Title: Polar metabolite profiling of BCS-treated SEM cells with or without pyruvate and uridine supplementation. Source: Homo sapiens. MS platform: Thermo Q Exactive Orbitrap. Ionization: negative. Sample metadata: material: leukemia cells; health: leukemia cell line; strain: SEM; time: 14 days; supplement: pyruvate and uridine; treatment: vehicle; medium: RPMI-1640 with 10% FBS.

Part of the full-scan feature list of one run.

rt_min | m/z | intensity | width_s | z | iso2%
9.41 | 441.179 | 1.4e5 | 4 | - | -
9.41 | 595.008 | 1.4e5 | 6 | - | -
9.41 | 261.072 | 1.3e5 | 4 | - | -
9.41 | 436.023 | 1.3e5 | 6 | - | -
9.41 | 489.067 | 1.3e5 | 7 | - | -
9.43 | 254.991 | 6.9e5 | 6 | 1 | -
9.43 | 277.056 | 4.6e5 | 30 | - | -
9.44 | 105.019 | 1.1e6 | 108 | - | -
9.44 | 573.031 | 6.9e5 | 8 | 1 | 8
9.44 | 332.075 | 6.7e5 | 18 | - | -
9.44 | 119.035 | 5.3e5 | 22 | - | -
9.44 | 197.006 | 3.5e5 | 6 | - | -
9.44 | 95.014 | 2.6e5 | 6 | - | -
9.44 | 149.046 | 2.5e5 | 13 | - | -
9.44 | 461.074 | 2.1e5 | 6 | - | -
9.44 | 335.079 | 1.3e5 | 5 | - | -
9.44 | 96.977 | 1.2e5 | 22 | - | -
9.44 | 563.986 | 1.2e5 | 13 | - | -
9.44 | 381.026 | 1.1e5 | 15 | - | -
9.44 | 346.042 | 1.1e5 | 4 | - | -
9.44 | 488.205 | 1.1e5 | 4 | - | -
9.44 | 567.031 | 1.1e5 | 3 | - | -
9.45 | 315.012 | 9.0e4 | 7 | - | -
9.45 | 682.132 | 8.2e4 | 12 | 1 | -
9.46 | 391.032 | 1.2e6 | 18 | 1 | -
9.46 | 396.998 | 5.0e5 | 9 | 1 | -
9.46 | 115.040 | 4.6e5 | 510 | - | -
9.46 | 190.036 | 3.5e5 | 27 | - | -
9.46 | 129.056 | 3.3e5 | 507 | - | -
9.46 | 124.023 | 1.6e5 | 30 | - | -
9.46 | 157.051 | 1.4e5 | 100 | - | -
9.46 | 353.009 | 1.2e5 | 6 | - | -
9.46 | 529.085 | 1.2e5 | 27 | - | -
9.46 | 262.018 | 8.0e4 | 7 | - | -
9.46 | 243.160 | 7.3e4 | 4 | - | -
9.46 | 295.885 | 6.6e4 | 6 | - | -
9.46 | 460.078 | 6.4e4 | 4 | - | -
9.46 | 278.060 | 5.8e4 | 25 | - | -
9.46 | 471.104 | 5.5e4 | 6 | - | -
9.48 | 169.992 | 1.2e6 | 45 | - | -
9.48 | 115.076 | 7.6e5 | 28 | - | -
9.48 | 309.018 | 6.1e5 | 9 | 1 | -
9.48 | 392.052 | 5.6e5 | 16 | - | -
9.48 | 226.018 | 3.9e5 | 22 | - | -
9.48 | 88.004 | 3.3e5 | 25 | - | -
9.48 | 93.034 | 2.5e5 | 173 | - | -
9.48 | 327.033 | 2.2e5 | 7 | - | -
9.48 | 361.022 | 2.2e5 | 12 | 1 | -
9.48 | 408.059 | 2.0e5 | 13 | - | -
9.48 | 169.016 | 1.5e5 | 39 | - | -
9.48 | 407.044 | 1.4e5 | 7 | - | -
9.48 | 185.987 | 1.3e5 | 7 | - | -
9.48 | 173.082 | 1.2e5 | 42 | - | -
9.48 | 269.212 | 8.2e4 | 9 | - | -
9.48 | 233.030 | 8.1e4 | 12 | - | -
9.48 | 112.999 | 7.1e4 | 10 | - | -
9.48 | 347.025 | 6.6e4 | 4 | - | -
9.48 | 587.049 | 5.9e4 | 6 | - | -
9.48 | 275.041 | 5.6e4 | 4 | - | -
9.48 | 423.039 | 5.4e4 | 6 | - | -
9.50 | 389.034 | 1.7e5 | 9 | - | -
9.50 | 281.248 | 1.4e5 | 30 | - | -
9.50 | 279.233 | 6.1e4 | 7 | - | -
9.51 | 165.019 | 4.7e5 | 101 | - | -
9.51 | 171.066 | 2.0e5 | 170 | - | -
9.51 | 185.082 | 1.9e5 | 95 | - | -
9.51 | 161.036 | 1.5e5 | 13 | - | -
9.51 | 197.977 | 1.5e5 | 9 | - | -
9.51 | 277.144 | 1.5e5 | 100 | - | -
9.51 | 98.967 | 1.4e5 | 36 | - | -
9.51 | 152.035 | 1.1e5 | 30 | - | -
9.51 | 453.015 | 1.0e5 | 10 | - | -
9.51 | 242.176 | 9.2e4 | 6 | - | -
9.51 | 228.205 | 7.4e4 | 4 | - | -
9.51 | 418.980 | 7.1e4 | 4 | - | -
9.51 | 407.063 | 6.8e4 | 13 | - | -
9.51 | 243.062 | 6.4e4 | 12 | - | -
9.51 | 405.029 | 5.3e4 | 7 | - | -
9.53 | 237.124 | 1.4e5 | 73 | - | -
9.53 | 471.025 | 8.5e4 | 12 | - | -
9.53 | 74.025 | 5.7e5 | 13 | - | -
9.53 | 323.062 | 2.6e5 | 23 | - | -
9.53 | 278.998 | 2.0e5 | 15 | - | -
9.53 | 339.057 | 1.6e5 | 14 | - | -
9.53 | 178.992 | 1.2e5 | 22 | - | -
9.53 | 392.064 | 1.1e5 | 16 | - | -
9.53 | 228.997 | 1.0e5 | 9 | - | -
9.53 | 174.999 | 9.5e4 | 10 | - | -
9.53 | 362.993 | 8.4e4 | 7 | - | -
9.53 | 170.028 | 8.0e4 | 7 | - | -
9.53 | 363.038 | 7.5e4 | 10 | - | -
9.53 | 344.049 | 6.8e4 | 9 | - | -
9.53 | 545.081 | 6.1e4 | 6 | - | -
9.53 | 249.061 | 5.8e4 | 4 | - | -
9.53 | 293.051 | 5.6e4 | 7 | - | -
9.53 | 239.129 | 5.4e4 | 6 | - | -
9.53 | 278.002 | 5.3e4 | 15 | - | -
9.56 | 121.029 | 8.8e5 | 31 | - | -
9.56 | 104.035 | 7.1e5 | 10 | - | -
9.56 | 305.051 | 3.7e5 | 20 | - | -
9.56 | 136.040 | 2.3e5 | 18 | - | -
9.56 | 139.023 | 2.0e5 | 83 | - | -
9.56 | 108.042 | 1.9e5 | 9 | - | -
9.56 | 353.054 | 1.8e5 | 12 | - | -
9.56 | 137.024 | 1.6e5 | 71 | - | -
9.56 | 409.008 | 1.3e5 | 15 | 1 | -
9.56 | 143.035 | 1.2e5 | 18 | - | -
9.56 | 102.020 | 9.8e4 | 24 | - | -
9.56 | 130.014 | 8.7e4 | 24 | - | -
9.56 | 94.030 | 7.7e4 | 9 | - | -
9.56 | 97.029 | 7.6e4 | 15 | - | -
9.56 | 366.042 | 6.6e4 | 9 | - | -
9.56 | 251.165 | 6.0e4 | 4 | - | -
9.56 | 399.078 | 5.6e4 | 10 | - | -
9.56 | 206.030 | 5.5e4 | 7 | - | -
9.58 | 344.060 | 4.2e5 | 9 | - | -
9.58 | 360.026 | 8.0e4 | 12 | - | -
9.58 | 372.038 | 8.0e4 | 9 | - | -
9.58 | 390.080 | 2.1e5 | 9 | - | -
9.58 | 122.025 | 2.1e5 | 215 | - | -
9.58 | 349.041 | 1.8e5 | 17 | - | -
9.58 | 201.981 | 1.6e5 | 88 | - | -
9.58 | 366.068 | 1.5e5 | 15 | - | -
9.58 | 331.047 | 1.4e5 | 7 | - | -
9.58 | 118.041 | 1.4e5 | 166 | - | -
9.58 | 116.035 | 1.3e5 | 19 | - | -
9.58 | 347.043 | 1.2e5 | 15 | - | -
9.58 | 390.997 | 1.0e5 | 9 | - | -
9.58 | 319.078 | 8.8e4 | 7 | - | -
9.58 | 275.092 | 7.9e4 | 42 | - | -
9.58 | 245.039 | 7.4e4 | 9 | - | -
9.58 | 247.046 | 7.4e4 | 4 | - | -
9.58 | 214.985 | 6.7e4 | 12 | - | -
9.58 | 227.021 | 6.5e4 | 4 | - | -
9.58 | 409.098 | 6.3e4 | 12 | - | -
9.58 | 378.066 | 6.2e4 | 7 | - | -
9.58 | 189.040 | 6.2e4 | 9 | - | -
9.58 | 186.026 | 6.1e4 | 10 | - | -
9.58 | 330.064 | 5.8e4 | 6 | - | -
9.61 | 102.056 | 1.2e6 | 12 | - | -
9.61 | 315.081 | 8.3e5 | 8 | 1 | -
9.61 | 168.028 | 6.2e5 | 12 | - | -
9.61 | 293.176 | 3.1e5 | 503 | - | -
9.61 | 147.043 | 2.6e5 | 9 | - | -
9.61 | 535.026 | 2.2e5 | 25 | - | -
9.61 | 185.155 | 1.8e5 | 166 | - | -
9.61 | 232.082 | 1.5e5 | 6 | - | -
9.61 | 163.061 | 1.4e5 | 169 | - | -
9.61 | 159.066 | 1.3e5 | 95 | - | -
9.61 | 158.127 | 1.2e5 | 166 | - | -
9.61 | 319.048 | 1.1e5 | 12 | - | -
9.61 | 177.040 | 1.1e5 | 4 | - | -
9.61 | 315.069 | 1.1e5 | 7 | - | -
9.61 | 150.002 | 1.0e5 | 158 | - | -
9.61 | 185.969 | 1.0e5 | 25 | - | -
9.61 | 349.059 | 1.0e5 | 7 | - | -
9.61 | 199.098 | 1.0e5 | 129 | - | -
9.61 | 331.054 | 9.8e4 | 7 | - | -
9.61 | 337.012 | 9.5e4 | 20 | - | -
9.61 | 224.028 | 9.4e4 | 3 | - | -
9.61 | 412.063 | 9.3e4 | 7 | - | -
9.61 | 184.002 | 8.1e4 | 9 | - | -
9.61 | 157.014 | 8.0e4 | 6 | - | -
9.61 | 77.028 | 7.9e4 | 9 | - | -
9.61 | 337.063 | 7.9e4 | 7 | - | -
9.61 | 338.073 | 7.6e4 | 7 | - | -
9.61 | 276.072 | 7.4e4 | 12 | - | -
9.61 | 155.071 | 7.4e4 | 21 | - | -
9.61 | 245.030 | 6.2e4 | 4 | - | -
9.61 | 221.082 | 6.1e4 | 9 | - | -
9.61 | 321.095 | 5.9e4 | 12 | - | -
9.61 | 240.060 | 5.7e4 | 4 | - | -
9.61 | 538.029 | 5.4e4 | 12 | - | -
9.61 | 168.984 | 5.3e4 | 6 | - | -
9.63 | 407.027 | 1.0e5 | 13 | - | -
9.63 | 213.981 | 5.7e5 | 36 | - | -
9.63 | 425.037 | 8.0e4 | 6 | - | -
9.63 | 174.013 | 8.0e4 | 9 | - | -
9.63 | 261.061 | 7.8e4 | 8 | - | -
9.63 | 267.072 | 7.4e4 | 12 | - | -
9.63 | 380.047 | 7.4e4 | 15 | - | -
9.63 | 113.036 | 7.3e4 | 15 | - | -
9.63 | 330.047 | 7.0e4 | 9 | - | -
9.63 | 294.993 | 6.6e4 | 10 | - | -
9.63 | 425.003 | 5.8e4 | 10 | - | -
9.63 | 294.083 | 5.5e4 | 9 | - | -
9.66 | 145.051 | 2.6e5 | 143 | - | -
9.66 | 197.977 | 1.6e5 | 21 | - | -
9.66 | 93.019 | 9.8e4 | 49 | - | -
9.66 | 146.056 | 8.9e4 | 6 | - | -
9.66 | 186.953 | 7.5e4 | 10 | - | -
9.66 | 114.056 | 6.3e4 | 18 | - | -
9.66 | 112.040 | 5.7e4 | 21 | - | -
9.66 | 232.946 | 5.4e4 | 7 | - | -
9.68 | 329.112 | 3.2e5 | 7 | 1 | -
9.68 | 320.063 | 1.2e5 | 21 | - | -
9.68 | 350.073 | 2.5e5 | 9 | 1 | -
9.68 | 261.073 | 1.3e5 | 9 | - | -
9.68 | 166.015 | 1.0e5 | 82 | - | -
9.68 | 358.091 | 8.0e4 | 13 | - | -
9.68 | 198.060 | 6.3e4 | 6 | - | -
9.68 | 157.014 | 6.1e4 | 16 | - | -
9.68 | 223.134 | 5.5e4 | 24 | - | -
9.70 | 435.078 | 6.2e5 | 16 | - | -
9.70 | 351.094 | 6.0e4 | 7 | - | -
9.71 | 112.988 | 9.2e5 | 7 | - | -
9.71 | 130.051 | 6.6e5 | 12 | - | -
9.71 | 156.030 | 1.5e5 | 9 | - | -
9.71 | 213.186 | 1.5e5 | 167 | - | -
9.71 | 241.217 | 1.3e5 | 322 | - | -
9.71 | 534.122 | 1.2e5 | 10 | - | -
9.71 | 163.113 | 8.3e4 | 80 | - | -
9.71 | 337.094 | 5.9e4 | 8 | - | -
9.71 | 533.138 | 5.8e4 | 6 | - | -
9.73 | 143.108 | 9.1e5 | 52 | - | -
9.73 | 154.027 | 4.8e5 | 13 | - | -
9.73 | 114.019 | 2.1e5 | 18 | - | -
9.73 | 228.064 | 1.3e5 | 12 | - | -
9.73 | 436.082 | 1.3e5 | 15 | - | -
9.73 | 199.134 | 9.7e4 | 141 | - | -
9.73 | 138.986 | 8.6e4 | 7 | - | -
9.73 | 200.174 | 7.7e4 | 28 | - | -
9.73 | 226.049 | 6.7e4 | 8 | - | -
9.73 | 225.150 | 6.4e4 | 6 | - | -
9.73 | 125.061 | 6.0e4 | 6 | - | -
9.73 | 134.025 | 5.5e4 | 7 | - | -
9.73 | 227.129 | 5.3e4 | 10 | - | -
9.76 | 168.043 | 8.9e5 | 12 | - | -
9.76 | 78.959 | 6.8e5 | 7 | - | -
9.76 | 80.965 | 6.1e5 | 36 | - | -
9.76 | 122.985 | 4.2e5 | 13 | - | -
9.76 | 242.080 | 2.8e5 | 9 | - | -
9.76 | 218.035 | 1.8e5 | 10 | - | -
9.76 | 88.040 | 1.6e5 | 18 | - | -
9.76 | 95.962 | 1.4e5 | 12 | - | -
9.76 | 131.082 | 1.2e5 | 6 | - | -
9.76 | 159.103 | 7.4e4 | 21 | - | -
9.76 | 173.118 | 7.1e4 | 30 | - | -
9.76 | 174.088 | 6.9e4 | 7 | - | -
9.76 | 246.023 | 6.4e4 | 9 | - | -
9.76 | 213.150 | 6.4e4 | 12 | - | -
9.76 | 94.030 | 6.4e4 | 10 | - | -
9.76 | 142.051 | 5.4e4 | 10 | - | -
9.76 | 102.028 | 5.3e4 | 10 | - | -
9.78 | 280.035 | 2.5e5 | 9 | - | -
9.78 | 227.202 | 3.0e5 | 515 | - | -
9.78 | 134.047 | 2.6e5 | 13 | - | -
9.78 | 152.012 | 2.5e5 | 13 | - | -
9.78 | 229.959 | 9.5e4 | 26 | - | -
9.78 | 160.062 | 9.3e4 | 9 | - | -
9.78 | 568.130 | 7.6e4 | 12 | - | -
9.78 | 211.134 | 7.0e4 | 28 | - | -
9.78 | 167.036 | 6.8e4 | 19 | - | -
9.78 | 548.190 | 6.7e4 | 7 | - | -
9.78 | 100.985 | 6.5e4 | 16 | - | -
9.78 | 205.035 | 6.3e4 | 12 | - | -
9.78 | 392.095 | 5.8e4 | 25 | - | -
9.78 | 733.186 | 5.7e4 | 6 | - | -
9.78 | 100.040 | 5.5e4 | 13 | - | -
9.78 | 153.092 | 5.4e4 | 9 | - | -
9.81 | 550.117 | 1.4e5 | 16 | - | -
9.81 | 127.040 | 8.6e4 | 86 | - | -
9.81 | 303.044 | 6.6e4 | 15 | - | -
9.81 | 138.015 | 6.5e4 | 15 | - | -
9.81 | 168.984 | 6.2e4 | 6 | - | -
9.83 | 300.049 | 2.0e5 | 9 | - | -
9.83 | 166.054 | 1.9e5 | 91 | - | -
9.83 | 374.086 | 1.5e5 | 24 | - | -
9.83 | 191.010 | 1.0e5 | 10 | - | -
9.83 | 869.192 | 8.0e4 | 9 | - | -
9.83 | 112.999 | 7.5e4 | 70 | - | -
9.83 | 135.971 | 6.1e4 | 9 | - | -
9.83 | 345.058 | 5.9e4 | 12 | - | -
9.85 | 686.125 | 6.5e5 | 10 | 1 | 17
9.86 | 123.999 | 6.1e5 | 30 | - | -
9.86 | 127.999 | 1.7e5 | 43 | - | -
9.86 | 191.028 | 8.7e4 | 7 | - | -
9.86 | 361.022 | 7.5e4 | 7 | - | -
9.86 | 364.070 | 7.5e4 | 15 | - | -
9.86 | 334.125 | 7.3e4 | 9 | - | -
9.86 | 319.078 | 6.6e4 | 12 | - | -
9.86 | 144.067 | 5.8e4 | 7 | - | -
9.86 | 247.093 | 5.4e4 | 10 | - | -
9.88 | 251.024 | 2.3e5 | 10 | - | -
9.88 | 689.129 | 1.1e5 | 10 | 1 | -
9.88 | 197.913 | 7.1e4 | 31 | - | -
9.88 | 236.037 | 6.5e4 | 7 | - | -
9.91 | 155.993 | 6.4e5 | 15 | 1 | -
9.91 | 197.979 | 2.2e5 | 7 | - | -
9.91 | 197.057 | 1.0e5 | 12 | - | -
9.91 | 153.990 | 9.2e4 | 13 | - | -
9.91 | 153.990 | 9.1e4 | 9 | - | -
9.91 | 489.075 | 7.9e4 | 11 | - | -
9.91 | 226.083 | 7.6e4 | 9 | - | -
9.91 | 717.066 | 7.2e4 | 12 | - | -
9.91 | 412.064 | 7.0e4 | 9 | - | -
9.91 | 154.996 | 6.2e4 | 6 | - | -
9.91 | 286.050 | 5.8e4 | 9 | - | -
9.91 | 541.010 | 5.4e4 | 10 | - | -
9.93 | 525.036 | 2.9e5 | 12 | 1 | 13
9.93 | 473.081 | 1.6e5 | 12 | - | -
9.93 | 121.029 | 8.8e5 | 24 | - | -
9.93 | 171.006 | 8.4e5 | 10 | - | -
9.93 | 193.035 | 1.5e5 | 12 | - | -
9.93 | 146.025 | 1.1e5 | 163 | - | -
9.93 | 96.009 | 1.1e5 | 52 | - | -
9.93 | 154.003 | 8.2e4 | 16 | - | -
9.93 | 337.041 | 7.5e4 | 5 | - | -
9.93 | 249.061 | 6.9e4 | 13 | - | -
9.93 | 172.142 | 6.8e4 | 7 | - | -
9.93 | 675.073 | 6.4e4 | 8 | 1 | -
9.93 | 167.038 | 6.3e4 | 15 | - | -
9.93 | 280.983 | 5.5e4 | 4 | - | -
9.95 | 275.041 | 6.0e4 | 21 | - | -
9.96 | 381.047 | 1.2e5 | 13 | - | -
9.96 | 408.059 | 6.8e4 | 19 | - | -
9.96 | 319.040 | 6.6e4 | 10 | - | -
9.96 | 251.525 | 6.4e4 | 7 | - | -
9.96 | 260.071 | 6.1e4 | 10 | - | -
9.96 | 128.007 | 5.9e4 | 15 | - | -
9.98 | 112.988 | 6.9e5 | 15 | - | -
9.98 | 71.014 | 4.6e5 | 16 | - | -
9.98 | 363.035 | 1.5e5 | 18 | 1 | -
9.98 | 185.118 | 1.4e5 | 167 | - | -
9.98 | 191.010 | 1.3e5 | 10 | - | -
9.98 | 138.986 | 7.8e4 | 7 | - | -
10.01 | 431.077 | 3.3e5 | 17 | 1 | 5
10.01 | 475.066 | 2.8e5 | 15 | 1 | -
10.01 | 152.981 | 1.9e5 | 26 | - | -
10.01 | 147.024 | 1.1e5 | 7 | - | -
10.01 | 413.066 | 6.6e4 | 18 | - | -
10.01 | 117.056 | 6.5e4 | 12 | - | -
10.03 | 584.124 | 1.6e5 | 12 | 1 | -
10.03 | 164.056 | 9.8e5 | 19 | - | -
10.03 | 405.029 | 1.8e5 | 18 | - | -
10.03 | 566.114 | 1.8e5 | 9 | - | -
10.03 | 281.028 | 1.5e5 | 15 | - | -
10.03 | 382.080 | 1.4e5 | 15 | - | -
10.03 | 166.044 | 1.3e5 | 33 | - | -
10.03 | 175.033 | 1.3e5 | 11 | - | -
10.03 | 421.073 | 1.2e5 | 14 | - | -
10.03 | 294.993 | 1.1e5 | 28 | - | -
10.03 | 189.052 | 7.7e4 | 48 | - | -
10.03 | 213.002 | 7.6e4 | 14 | - | -
10.03 | 220.147 | 7.1e4 | 31 | - | -
10.03 | 129.014 | 6.6e4 | 6 | - | -
10.03 | 111.045 | 6.6e4 | 12 | - | -
10.06 | 218.031 | 2.8e5 | 22 | - | -
10.06 | 441.049 | 2.2e5 | 15 | 1 | -
10.06 | 129.024 | 1.2e5 | 13 | - | -
10.06 | 166.040 | 1.0e5 | 91 | - | -
10.06 | 145.087 | 7.2e4 | 9 | - | -
10.06 | 173.045 | 6.6e4 | 8 | - | -
10.06 | 439.013 | 6.0e4 | 14 | - | -
10.06 | 265.056 | 5.4e4 | 10 | - | -
10.08 | 339.057 | 1.5e5 | 10 | - | -
10.08 | 361.040 | 1.0e5 | 15 | - | -
10.08 | 487.100 | 8.7e4 | 11 | 1 | -
10.08 | 145.014 | 9.5e5 | 7 | - | -
10.08 | 115.076 | 8.7e5 | 99 | - | -
10.08 | 423.040 | 3.4e5 | 16 | - | -
10.08 | 112.012 | 1.9e5 | 33 | - | -
10.08 | 95.980 | 1.8e5 | 178 | - | -
10.08 | 343.029 | 1.6e5 | 21 | - | -
10.08 | 78.959 | 9.9e4 | 6 | - | -
10.08 | 208.046 | 7.6e4 | 12 | - | -
10.08 | 142.051 | 7.4e4 | 43 | - | -
10.08 | 291.160 | 6.6e4 | 18 | - | -
10.08 | 167.038 | 6.5e4 | 20 | - | -
10.08 | 177.004 | 6.4e4 | 6 | - | -
10.08 | 313.004 | 6.4e4 | 26 | - | -
10.08 | 168.984 | 5.9e4 | 7 | - | -
10.08 | 539.001 | 5.9e4 | 14 | - | -
10.08 | 223.134 | 5.5e4 | 9 | - | -
10.11 | 365.054 | 9.0e5 | 8 | 1 | -
10.11 | 347.043 | 7.8e5 | 8 | 1 | -
10.11 | 390.036 | 7.8e5 | 16 | - | -
10.11 | 73.029 | 3.4e5 | 26 | - | -
10.11 | 248.973 | 3.3e5 | 196 | - | -
10.11 | 425.003 | 3.2e5 | 15 | - | -
10.11 | 364.057 | 2.6e5 | 5 | - | -
10.11 | 88.012 | 2.3e5 | 18 | - | -
10.11 | 217.016 | 2.0e5 | 15 | - | -
10.11 | 323.028 | 1.7e5 | 9 | - | -
10.11 | 395.027 | 1.5e5 | 13 | - | -
10.11 | 118.023 | 1.4e5 | 12 | - | -
10.11 | 346.047 | 1.1e5 | 8 | - | -
10.11 | 461.024 | 1.0e5 | 11 | 1 | -
10.11 | 170.028 | 9.2e4 | 94 | - | -
10.11 | 155.071 | 8.2e4 | 52 | - | -
10.11 | 303.053 | 7.2e4 | 6 | - | -
10.11 | 155.108 | 7.2e4 | 33 | - | -
10.11 | 122.033 | 7.1e4 | 47 | - | -
10.11 | 381.013 | 6.7e4 | 8 | - | -
10.11 | 331.048 | 6.3e4 | 9 | - | -
10.11 | 135.971 | 6.2e4 | 24 | - | -
10.11 | 135.986 | 6.2e4 | 15 | - | -
10.11 | 505.030 | 6.0e4 | 10 | - | -
10.11 | 362.042 | 6.0e4 | 12 | - | -
10.11 | 97.029 | 5.9e4 | 15 | - | -
